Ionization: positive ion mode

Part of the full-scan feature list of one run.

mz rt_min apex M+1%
598.295 12.12 5.1e0 -
454.387 12.13 2.6e1 -
186.960 12.13 1.7e1 -
101.079 12.13 6.2e0 -
141.004 12.14 2.3e1 -
115.972 12.14 2.2e1 -
101.072 12.14 8.1e0 -
396.342 12.15 3.1e1 -
489.351 12.15 2.7e1 -
113.017 12.15 1.9e1 -
468.400 12.15 1.8e1 -
125.971 12.15 1.3e1 -
145.963 12.16 1.5e1 -
512.420 12.16 5.1e0 -
445.327 12.17 3.7e1 -
424.364 12.17 3.2e1 -
337.298 12.17 1.1e1 -
158.964 12.18 2.6e1 -
371.288 12.18 2.3e1 -
243.897 12.18 1.6e1 -
112.967 12.18 1.2e1 -
284.913 12.19 9.4e0 -
158.005 12.19 7.1e0 -
184.989 12.21 3.3e1 -
158.970 12.21 3.2e1 -
327.260 12.21 1.1e1 -
125.974 12.23 9.7e0 -
153.965 12.23 7.1e0 -
542.459 12.23 6.1e0 -
101.514 12.24 8.1e0 -
272.902 12.24 4.1e0 -
263.897 12.24 4.7e0 -
160.985 12.24 4.3e0 -
113.022 12.25 1.6e1 -
179.002 12.25 1.3e1 -
113.971 12.26 4.0e1 -
532.397 12.26 8.1e0 -
114.970 12.26 5.1e0 -
205.193 12.26 4.7e0 -
241.897 12.27 2.4e1 -
140.999 12.27 2.1e1 -
488.356 12.28 4.1e0 -
110.021 12.29 2.9e1 -
130.973 12.29 1.0e1 -
357.300 12.29 5.1e0 -
117.965 12.30 1.3e1 -
137.974 12.30 1.1e1 -
225.000 12.30 8.1e0 -
158.971 12.30 2.8e1 -
145.960 12.32 1.7e1 -
101.077 12.32 1.6e1 -
201.014 12.32 1.3e1 -
130.969 12.32 1.2e1 -
143.967 12.34 3.8e1 -
111.980 12.34 6.5e0 -
433.256 12.34 5.1e0 -
112.522 12.35 2.4e1 -
101.510 12.35 8.1e0 -
102.516 12.35 6.4e0 -
295.887 12.35 4.1e0 -
141.000 12.35 3.3e1 -
113.969 12.36 4.2e1 -
556.442 12.36 9.1e0 -
114.020 12.36 7.1e0 -
102.132 12.36 5.1e0 -
115.969 12.37 2.7e1 -
140.997 12.38 2.9e1 -
165.995 12.38 1.8e1 -
154.973 12.38 1.4e1 -
140.960 12.38 1.3e1 -
117.963 12.38 1.1e1 -
154.003 12.38 4.1e0 -
113.017 12.39 1.8e1 -
101.012 12.40 9.7e0 -
158.006 12.40 9.1e0 -
130.973 12.41 1.2e1 -
459.316 12.41 5.1e0 -
138.977 12.41 1.0e1 -
557.443 12.41 5.1e0 -
113.527 12.44 4.1e0 -
102.016 12.44 4.1e0 -
186.982 12.45 2.7e1 -
128.960 12.45 1.6e1 -
100.016 12.45 1.6e1 -
185.983 12.46 8.1e0 -
100.964 12.46 6.1e0 -
513.437 12.46 8.1e0 -
102.097 12.47 1.2e1 -
101.016 12.47 6.6e0 -
145.964 12.48 2.0e1 -
523.368 12.48 1.7e1 -
371.285 12.48 5.1e0 -
639.202 12.48 4.1e0 -
110.021 12.49 3.3e1 -
245.884 12.49 1.2e1 -
110.527 12.49 6.1e0 -
142.996 12.50 1.5e1 -
561.406 12.50 8.1e0 -
102.134 12.50 7.6e0 -
306.904 12.50 5.1e0 -
295.898 12.50 4.6e0 -
182.976 12.51 3.9e1 -
513.430 12.51 5.9e0 -
366.329 12.51 5.1e0 -
205.095 12.52 6.1e0 -
291.907 12.52 4.7e0 -
115.968 12.52 3.0e1 -
149.030 12.52 2.8e1 -
102.093 12.52 1.1e1 -
130.970 12.52 1.0e1 -
101.970 12.52 5.8e0 -
512.429 12.53 2.1e1 -
159.969 12.54 7.5e0 -
109.522 12.54 5.1e0 -
108.965 12.54 5.1e0 -
112.519 12.55 2.1e1 -
144.987 12.55 1.3e1 -
301.153 12.56 1.6e1 -
101.073 12.56 1.6e1 -
279.172 12.56 9.1e0 -
112.524 12.57 2.2e1 -
196.005 12.58 6.7e0 -
537.743 12.58 4.1e0 -
241.898 12.59 2.2e1 -
140.958 12.59 1.5e1 -
223.997 12.60 2.9e1 -
473.359 12.60 2.6e1 -
244.903 12.60 6.1e0 -
182.978 12.61 4.3e1 -
429.334 12.61 2.4e1 -
557.458 12.61 6.1e0 -
149.028 12.62 2.9e1 -
145.963 12.62 1.9e1 -
107.074 12.62 6.1e0 -
566.351 12.62 5.1e0 -
186.981 12.62 3.2e1 -
125.968 12.62 1.0e1 -
451.375 12.63 1.0e1 -
117.968 12.63 1.0e1 -
231.952 12.63 4.1e0 -
517.393 12.64 1.2e1 -
137.975 12.65 1.5e1 -
185.993 12.65 1.3e1 -
524.370 12.65 7.1e0 -
102.512 12.65 5.1e0 -
149.026 12.66 1.9e1 -
114.018 12.66 9.1e0 -
128.959 12.68 1.7e1 -
100.966 12.68 7.1e0 -
301.157 12.68 8.1e0 -
149.991 12.68 8.1e0 -
473.348 12.70 2.8e1 -
102.094 12.70 1.2e1 -
407.337 12.70 8.1e0 -
270.886 12.70 4.1e0 -
337.283 12.71 2.5e1 -
165.987 12.71 1.4e1 -
115.971 12.72 3.4e1 -
509.293 12.72 8.1e0 -
556.461 12.72 8.1e0 -
110.525 12.72 7.1e0 -
145.963 12.73 1.8e1 -
153.960 12.73 1.2e1 -
182.981 12.73 3.9e1 -
224.996 12.73 4.1e0 -
512.423 12.74 2.1e1 -
101.073 12.76 9.9e0 -
509.321 12.76 8.1e0 -
142.992 12.78 1.4e1 -
108.966 12.78 7.1e0 -
363.320 12.79 1.3e1 -
100.961 12.79 1.0e1 -
124.966 12.79 7.1e0 -
125.974 12.79 1.3e1 -
531.292 12.79 6.1e0 -
424.387 12.80 1.6e1 -
182.974 12.81 3.4e1 -
141.001 12.81 3.0e1 -
149.032 12.82 1.2e1 -
117.958 12.82 1.0e1 -
102.513 12.83 6.1e0 -
108.023 12.83 4.1e0 -
167.006 12.83 4.1e0 -
182.978 12.84 4.0e1 -
145.962 12.84 1.9e1 -
385.307 12.84 1.8e1 -
430.324 12.84 1.6e1 -
101.511 12.84 1.2e1 -
242.895 12.84 1.0e1 -
102.097 12.85 1.4e1 -
113.971 12.86 3.1e1 -
110.025 12.86 3.1e1 -
438.374 12.87 9.1e0 -
337.275 12.88 2.4e1 -
114.026 12.88 6.7e0 -
272.898 12.88 6.1e0 -
140.954 12.90 1.4e1 -
201.022 12.90 1.2e1 -
223.998 12.90 3.2e1 -
363.319 12.90 1.8e1 -
110.527 12.91 4.1e0 -
101.013 12.92 1.0e1 -
196.006 12.92 6.1e0 -
141.005 12.93 3.3e1 -
125.969 12.93 1.4e1 -
109.975 12.93 5.1e0 -
113.970 12.94 3.2e1 -
243.891 12.94 2.8e1 -
394.370 12.95 9.7e0 -
225.010 12.95 5.6e0 -
113.520 12.95 4.1e0 -
509.286 12.95 1.1e1 -
144.991 12.95 9.1e0 -
171.153 12.95 5.1e0 -
169.986 12.96 6.1e0 -
107.079 12.96 5.1e0 -
146.987 12.97 5.1e0 -
101.074 12.99 1.6e1 -
363.319 12.99 1.4e1 -
128.959 12.99 1.0e1 -
108.965 12.99 4.1e0 -
138.979 13.01 1.2e1 -
258.914 13.01 1.0e1 -
102.507 13.01 5.1e0 -
282.915 13.01 5.1e0 -
424.368 13.02 4.4e0 -
108.019 13.02 4.1e0 -
149.029 13.03 7.1e0 -
145.963 13.05 2.1e1 -
140.961 13.05 1.4e1 -
363.328 13.05 1.2e1 -
114.023 13.05 9.1e0 -
137.969 13.06 1.8e1 -
101.966 13.06 4.1e0 -
391.821 13.06 4.1e0 -
101.507 13.06 1.1e1 -
201.011 13.06 7.1e0 -
165.996 13.08 2.6e1 -
122.967 13.08 5.1e0 -
140.999 13.09 3.8e1 -
124.965 13.09 6.1e0 -
241.893 13.10 2.5e1 -
183.970 13.10 1.0e1 -
100.016 13.12 1.6e1 -
144.985 13.12 1.3e1 -
117.968 13.12 1.3e1 -
526.438 13.12 1.2e1 -
102.129 13.12 9.5e0 -
130.008 13.12 6.1e0 -
142.998 13.13 1.4e1 -
196.001 13.13 7.1e0 -
510.507 13.14 4.1e0 -
109.028 13.14 4.1e0 -
151.994 13.16 4.3e0 -
145.956 13.17 2.4e1 -
117.963 13.17 1.0e1 -
112.959 13.17 5.3e0 -
110.523 13.17 5.1e0 -
341.282 13.18 7.1e0 -
141.001 13.20 2.7e1 -
142.995 13.20 1.3e1 -
115.971 13.21 3.1e1 -
526.442 13.21 1.4e1 -
101.516 13.21 8.1e0 -
113.971 13.22 2.7e1 -
158.968 13.22 1.7e1 -
244.891 13.22 7.1e0 -
163.999 13.23 6.1e0 -
156.996 13.23 1.7e1 -
165.997 13.23 1.6e1 -
125.971 13.23 1.3e1 -
110.024 13.24 2.9e1 -
284.921 13.24 1.2e1 -
256.917 13.25 1.0e1 -
428.341 13.25 4.1e0 -
554.452 13.25 4.1e0 -
185.999 13.26 8.1e0 -
138.993 13.27 1.6e1 -
101.017 13.27 1.1e1 -
113.020 13.28 3.6e1 -
101.512 13.28 1.1e1 -
108.966 13.28 7.1e0 -
127.971 13.28 5.1e0 -
151.986 13.28 4.5e0 -
115.967 13.28 2.5e1 -
223.999 13.32 2.3e1 -
113.969 13.33 3.3e1 -
447.265 13.33 3.0e1 -
142.996 13.33 1.7e1 -
113.520 13.33 6.1e0 -
182.970 13.34 3.0e1 -
245.886 13.34 1.4e1 -
452.412 13.34 5.1e0 -
166.989 13.34 4.3e0 -
112.121 13.34 4.1e0 -
113.017 13.34 2.2e1 -
125.972 13.34 9.1e0 -
131.535 13.34 4.1e0 -
304.984 13.36 6.1e0 -
111.983 13.36 6.1e0 -
465.277 13.37 3.3e1 -
144.984 13.37 1.5e1 -
313.920 13.37 1.3e1 -
482.425 13.37 8.1e0 -
113.020 13.38 2.8e1 -
505.263 13.38 2.3e1 22
114.019 13.38 1.0e1 -
102.130 13.38 5.1e0 -
108.021 13.38 4.1e0 -
338.288 13.39 5.1e0 -
165.993 13.39 1.9e1 -
270.105 13.39 1.0e1 -
114.976 13.39 4.1e0 -
536.194 13.39 4.1e0 -
110.020 13.40 2.0e1 -
304.992 13.40 8.1e0 -
100.963 13.40 8.0e0 -
421.373 13.40 7.1e0 -
541.182 13.40 7.1e0 -
284.926 13.41 1.8e1 -
223.996 13.42 2.8e1 -
101.010 13.42 7.1e0 -
145.962 13.43 2.1e1 -
158.968 13.43 1.4e1 -
337.282 13.44 1.2e1 -
100.013 13.45 1.5e1 -
137.971 13.45 1.3e1 -
178.998 13.46 9.1e0 -
141.989 13.47 3.8e1 -
466.407 13.47 4.7e0 -
110.024 13.48 2.3e1 -
154.974 13.48 2.3e1 -
114.021 13.48 7.6e0 -
111.945 13.48 6.1e0 -
124.965 13.49 6.1e0 -
165.998 13.50 2.2e1 -
101.076 13.50 1.9e1 -
158.962 13.50 1.3e1 -
245.890 13.51 1.5e1 -
102.128 13.51 8.1e0 -
113.018 13.53 2.6e1 -
482.407 13.53 1.0e1 -
258.909 13.53 7.1e0 -
126.973 13.53 5.1e0 -
223.992 13.54 2.0e1 -
165.994 13.54 1.6e1 -
101.964 13.54 7.1e0 -
110.519 13.54 4.1e0 -
141.001 13.55 3.4e1 -
113.523 13.55 4.1e0 -
110.022 13.56 2.6e1 -
185.989 13.56 9.1e0 -
100.964 13.56 8.1e0 -
113.021 13.56 2.1e1 -
465.278 13.56 2.1e1 -
178.992 13.58 1.1e1 -
141.966 13.59 4.1e1 -
112.521 13.59 3.3e1 -
245.888 13.59 2.2e1 -
113.968 13.60 1.9e1 -
125.970 13.60 1.2e1 -
286.927 13.60 5.5e0 -
186.985 13.61 2.5e1 -
114.017 13.61 1.0e1 -
242.894 13.61 5.6e0 -
246.890 13.62 6.1e0 -
125.976 13.63 9.8e0 -
124.962 13.63 8.1e0 -
138.983 13.64 1.8e1 -
243.897 13.65 4.0e1 -
483.295 13.65 1.4e1 -
160.987 13.65 5.7e0 -
746.550 13.65 4.1e0 -
182.977 13.66 4.4e1 -
100.014 13.66 1.8e1 -
101.014 13.66 1.0e1 -
102.130 13.66 9.1e0 -
247.875 13.66 4.1e0 -
271.610 13.66 4.1e0 -
141.960 13.67 2.8e1 -
100.963 13.67 8.1e0 -
128.949 13.67 5.1e0 -
570.433 13.67 5.1e0 -
223.999 13.68 2.9e1 -
101.510 13.68 1.3e1 -
158.975 13.68 1.3e1 -
141.002 13.69 3.7e1 -
100.017 13.69 2.0e1 -
312.270 13.70 1.5e1 -
142.998 13.71 1.6e1 -
125.973 13.72 9.7e0 -
153.960 13.72 7.6e0 -
447.266 13.73 1.1e1 -
101.016 13.73 9.2e0 -
102.512 13.74 7.1e0 -
512.444 13.76 5.1e0 -
145.961 13.77 2.5e1 -
140.961 13.77 8.1e0 -
111.114 13.77 4.1e0 -
101.012 13.78 1.0e1 -
